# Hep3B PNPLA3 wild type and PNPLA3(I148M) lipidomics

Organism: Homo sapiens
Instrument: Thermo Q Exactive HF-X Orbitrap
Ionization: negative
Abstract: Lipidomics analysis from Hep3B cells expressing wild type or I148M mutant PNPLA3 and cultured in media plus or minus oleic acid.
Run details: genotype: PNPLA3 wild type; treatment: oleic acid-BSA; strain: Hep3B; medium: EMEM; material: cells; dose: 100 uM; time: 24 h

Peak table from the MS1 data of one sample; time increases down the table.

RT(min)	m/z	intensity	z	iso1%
14.12	924.5286	8.1e4	1	60
14.12	752.5604	6.1e4	-	-
14.12	998.5328	6.1e4	1	76
14.12	294.9523	4.2e4	-	-
14.13	662.5731	2.1e5	1	45
14.13	730.5647	1.7e5	1	53
14.13	685.5894	1.5e5	1	54
14.13	817.6158	7.0e4	-	-
14.13	715.6128	6.3e4	-	-
14.13	312.1719	4.4e4	-	-
14.15	912.5720	1.3e5	1	50
14.15	778.6362	8.3e4	-	-
14.15	714.5438	4.0e4	-	-
14.16	917.6130	1.2e5	1	56
14.16	665.6200	4.9e4	-	-
14.16	243.1599	4.2e4	-	-
14.16	549.2975	4.0e4	-	-
14.16	733.6065	3.7e4	-	-
14.18	972.5174	1.3e5	1	44
14.18	932.6393	1.1e5	1	75
14.18	825.6363	6.1e4	-	-
14.18	852.5170	5.7e4	1	73
14.18	1066.6721	4.3e4	-	-
14.18	595.3256	4.2e4	-	-
14.18	474.2856	4.0e4	-	-
14.18	774.8002	3.6e4	-	-
14.19	904.5303	2.7e5	1	54
14.19	815.6025	2.1e5	-	-
14.19	777.6336	1.7e5	-	-
14.19	898.5142	1.6e5	1	50
14.19	1095.8523	1.6e5	1	74
14.19	762.6008	1.5e5	1	54
14.19	1465.8388	1.2e5	1	81
14.19	310.9309	1.1e5	-	-
14.19	966.4998	8.2e4	1	60
14.19	882.5467	7.7e4	1	50
14.19	1040.5040	7.5e4	1	73
14.19	742.6318	5.8e4	-	-
14.19	1034.4870	5.5e4	1	51
14.19	769.4766	5.2e4	-	-
14.19	1075.8842	4.7e4	1	93
14.19	768.9502	4.5e4	1	65
14.19	202.9284	4.3e4	-	-
14.19	1539.1187	3.7e4	-	-
14.19	528.4698	3.5e4	-	-
14.21	1351.8445	1.3e5	1	98
14.21	865.5793	1.2e5	-	-
14.21	811.5817	8.8e4	1	61
14.21	795.6313	7.1e4	-	-
14.21	657.4748	5.3e4	1	57
14.21	485.4194	3.6e4	-	-
14.22	1164.7622	3.3e5	1	74
14.22	840.6127	2.0e5	-	-
14.22	407.1687	7.4e4	-	-
14.22	750.5324	3.8e4	-	-
14.24	1024.6606	2.2e5	1	61
14.24	965.6207	7.7e4	1	50
14.24	827.6451	7.3e4	-	-
14.24	590.5513	6.4e4	-	-
14.24	935.6571	4.6e4	-	-
14.24	959.5962	4.0e4	-	-
14.24	626.5278	3.8e4	-	-
14.24	727.6003	3.5e4	-	-
14.25	769.6240	1.5e5	1	41
14.25	991.6579	7.8e4	1	59
14.25	202.9390	3.7e4	-	-
14.27	1196.7876	1.8e5	1	64
14.27	802.5971	3.9e4	-	-
14.28	897.6318	3.0e5	1	54
14.28	826.6404	1.7e5	-	-
14.28	847.6050	1.5e5	1	26
14.28	934.6538	1.2e5	-	-
14.28	841.6150	1.1e5	-	-
14.28	1368.8427	6.2e4	-	-
14.30	871.6161	2.0e5	1	47
14.30	1030.5529	9.7e4	1	74
14.30	866.6282	9.3e4	-	-
14.30	1098.5401	7.9e4	1	45
14.31	1036.5700	1.2e5	1	52
14.31	903.6033	6.6e4	-	-
14.31	674.4849	6.2e4	-	-
14.31	1014.5773	6.1e4	-	-
14.31	581.1379	4.0e4	-	-
14.33	888.5744	1.7e5	1	60
14.33	1367.8398	6.2e4	-	-
14.33	455.4105	6.0e4	-	-
14.34	965.6401	9.9e4	-	-
14.34	832.1815	7.3e4	-	-
14.34	867.6319	6.5e4	-	-
14.34	288.9364	5.2e4	-	-
14.34	788.5801	4.7e4	-	-
14.35	902.6014	3.0e5	-	-
14.35	994.5976	1.9e5	1	73
14.35	942.5727	1.0e5	-	-
14.35	1062.5838	8.3e4	-	-
14.35	511.4730	7.4e4	-	-
14.35	906.6230	7.3e4	-	-
14.35	280.9830	6.5e4	-	-
14.35	208.4029	5.4e4	-	-
14.37	800.6246	2.3e5	1	51
